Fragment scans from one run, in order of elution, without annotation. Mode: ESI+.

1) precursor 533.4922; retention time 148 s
#m/z,intensité
279.277,100

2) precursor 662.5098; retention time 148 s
#m/z,intensité
184.068,100
521.398,6
521.430,6

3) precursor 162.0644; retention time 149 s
#m/z,intensité
77.036,33
107.060,33
107.069,33
116.045,33
134.067,33
134.080,100

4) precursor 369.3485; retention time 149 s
#m/z,intensité
83.039,18
91.051,18
98.055,18
100.075,100
116.034,36
156.041,18
162.036,36
173.040,18
202.026,18
203.070,18
204.024,18
204.032,18
218.063,18
219.052,36
219.069,36
222.036,18
310.271,71
319.103,36
369.353,18

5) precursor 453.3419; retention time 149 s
#m/z,intensité
195.086,20
322.250,20
336.225,20
435.304,20
435.345,80
453.342,100

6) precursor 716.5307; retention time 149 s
#m/z,intensité
86.097,2
184.070,30
280.266,2
575.503,100
657.360,6
657.385,4
657.407,4
657.457,2

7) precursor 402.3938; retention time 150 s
#m/z,intensité
45.031,9
85.028,9
89.055,9
132.102,9
150.116,18
258.117,18
358.356,9
402.390,100

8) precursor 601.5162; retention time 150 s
#m/z,intensité
81.072,6
83.081,6
83.089,6
89.063,13
95.082,6
97.103,6
121.103,13
133.084,6
133.107,6
175.146,6
247.244,6
263.235,19
265.248,19
339.283,6
416.232,6
577.487,13
577.521,26
601.519,100

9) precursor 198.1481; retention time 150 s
#m/z,intensité
41.036,50
68.048,50
69.066,50
139.070,100

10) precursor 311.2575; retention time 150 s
#m/z,intensité
176.044,100
176.057,100

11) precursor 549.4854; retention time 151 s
#m/z,intensité
57.072,5
71.081,5
81.066,5
83.082,5
85.101,10
95.089,10
97.098,5
109.095,5
111.112,5
121.094,5
121.108,5
123.117,10
149.133,5
163.141,5
184.082,10
237.217,5
485.250,10
506.236,5
549.480,100

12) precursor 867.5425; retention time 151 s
#m/z,intensité
641.407,12
723.501,12
782.558,98
782.593,46
867.542,100

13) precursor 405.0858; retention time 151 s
#m/z,intensité
405.101,100

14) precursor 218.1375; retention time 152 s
#m/z,intensité
41.042,3
43.017,3
43.051,3
44.047,10
45.035,3
57.069,3
67.055,3
71.044,3
71.083,3
74.025,7
83.045,3
91.056,3
99.047,39
112.110,7
114.120,3
118.070,10
145.071,100
146.051,3
147.053,14
156.181,10
157.069,7
157.085,3
173.070,3

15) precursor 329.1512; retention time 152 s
#m/z,intensité
93.067,25
98.980,100
133.099,50
211.028,25
213.046,25
226.123,25
238.085,25
268.250,25
269.038,25
302.122,25

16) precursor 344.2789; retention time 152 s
#m/z,intensité
45.031,20
85.026,80
89.055,20
98.977,20
160.040,40
176.061,40
237.061,20
241.222,20
252.091,100
252.158,40
266.139,20
284.304,20
327.087,60
344.284,60

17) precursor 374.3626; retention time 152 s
#m/z,intensité
70.067,16
88.070,8
115.037,8
132.097,16
150.102,8
301.122,8
330.327,8
374.361,100

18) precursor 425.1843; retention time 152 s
#m/z,intensité
59.061,100
89.055,5
133.075,5
160.049,10
322.253,5

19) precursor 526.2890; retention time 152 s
#m/z,intensité
44.050,33
89.057,33
104.104,67
133.086,100
177.119,33
184.074,33
221.139,33
327.232,33
385.263,33
385.280,33

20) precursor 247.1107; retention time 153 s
#m/z,intensité
88.070,50
101.043,100
116.011,50
130.051,50
136.062,100
136.069,50

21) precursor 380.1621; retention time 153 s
#m/z,intensité
46.065,100
89.063,17
91.058,8
107.074,8
114.033,8
151.099,17
160.040,42
160.053,25
176.064,25
176.077,25
195.127,8
203.992,8
204.008,25
204.016,8
205.011,25
205.019,8
238.027,8
260.089,8

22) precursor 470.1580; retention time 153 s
#m/z,intensité
136.066,100
161.041,6
470.161,6

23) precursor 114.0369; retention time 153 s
#m/z,intensité
44.015,50
44.049,50
44.984,50
53.037,50
58.992,50
87.029,50
114.034,100

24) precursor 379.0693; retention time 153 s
#m/z,intensité
45.033,9
45.040,9
59.990,9
62.977,9
89.063,17
119.980,9
124.083,9
133.081,9
204.014,100
211.018,17
238.031,52

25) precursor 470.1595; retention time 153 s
#m/z,intensité
119.034,4
136.040,2
136.061,100
453.369,2

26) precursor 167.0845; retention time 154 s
#m/z,intensité
81.037,33
81.044,100
94.067,67
106.056,33
122.056,33
122.070,100
149.062,33
150.059,67

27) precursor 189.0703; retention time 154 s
#m/z,intensité
66.031,50
69.039,25
69.047,50
71.048,25
87.027,50
105.067,25
107.060,100
107.070,25
109.101,25
114.027,25
114.037,50

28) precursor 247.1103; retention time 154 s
#m/z,intensité
69.068,50
84.040,50
101.044,50
127.062,50
136.057,100
144.063,50
144.100,50
175.094,50

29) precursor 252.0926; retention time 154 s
#m/z,intensité
59.048,25
81.066,25
101.064,50
119.081,25
136.057,25
145.073,25
154.069,25
159.083,25
165.044,50
207.091,75
237.046,25
237.069,100
252.095,25

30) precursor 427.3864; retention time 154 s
#m/z,intensité
59.058,16
85.030,66
143.116,33
161.135,16
219.974,16
219.987,16
311.296,16
324.269,16
324.322,100
427.380,33

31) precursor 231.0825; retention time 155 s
#m/z,intensité
107.061,100
190.105,100

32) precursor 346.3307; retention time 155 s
#m/z,intensité
132.091,12
132.099,24
150.117,37
159.030,12
173.038,12
238.055,12
254.078,12
254.098,12
302.300,12
346.331,100

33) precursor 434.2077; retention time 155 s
#m/z,intensité
100.113,100

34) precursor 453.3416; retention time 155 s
#m/z,intensité
209.158,28
209.173,14
226.191,14
322.258,28
326.266,14
336.204,14
340.257,14
393.025,14
395.047,14
435.313,42
435.333,56
435.360,28
435.383,14
453.339,100

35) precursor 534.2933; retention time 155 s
#m/z,intensité
86.095,20
104.111,100
195.000,20
475.211,60
475.241,20
534.289,60

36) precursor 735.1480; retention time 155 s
#m/z,intensité
184.070,27
185.073,9
379.060,18
385.023,9
560.091,27
560.104,9
735.140,100

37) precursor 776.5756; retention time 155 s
#m/z,intensité
184.066,100
385.299,13
390.266,7
758.553,13
758.580,13

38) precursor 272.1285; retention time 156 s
#m/z,intensité
70.068,33
91.054,33
93.071,100
123.057,33
125.036,33
133.097,33
140.075,33
140.080,67
140.087,67
140.989,33
173.074,33
230.137,67
231.078,33

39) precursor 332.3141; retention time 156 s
#m/z,intensité
70.069,33
86.096,33
132.099,67
132.109,67
150.106,100
240.250,33
240.265,33
288.284,67

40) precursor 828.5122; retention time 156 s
#m/z,intensité
89.054,11
133.086,11
175.089,6
177.103,11
184.063,6
309.191,6
397.246,6
503.294,6
666.468,11
725.552,11
725.578,6
743.558,6
767.427,6
769.457,6
769.500,6
811.442,17
811.458,22
828.523,100

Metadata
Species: Homo sapiens
Instrument: ABI Sciex 6600 TripleTOF
Study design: Untargeted metabolomics of wild-type and circLARP2-deficient (CRISPR knockout) PLC hepatocellular carcinoma cells. The study asks how loss of this circular RNA changes cellular metabolism and lipid content.
Genotype: circLARP2 knockout
Strain: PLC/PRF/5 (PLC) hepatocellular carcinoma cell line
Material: Cultured cells
This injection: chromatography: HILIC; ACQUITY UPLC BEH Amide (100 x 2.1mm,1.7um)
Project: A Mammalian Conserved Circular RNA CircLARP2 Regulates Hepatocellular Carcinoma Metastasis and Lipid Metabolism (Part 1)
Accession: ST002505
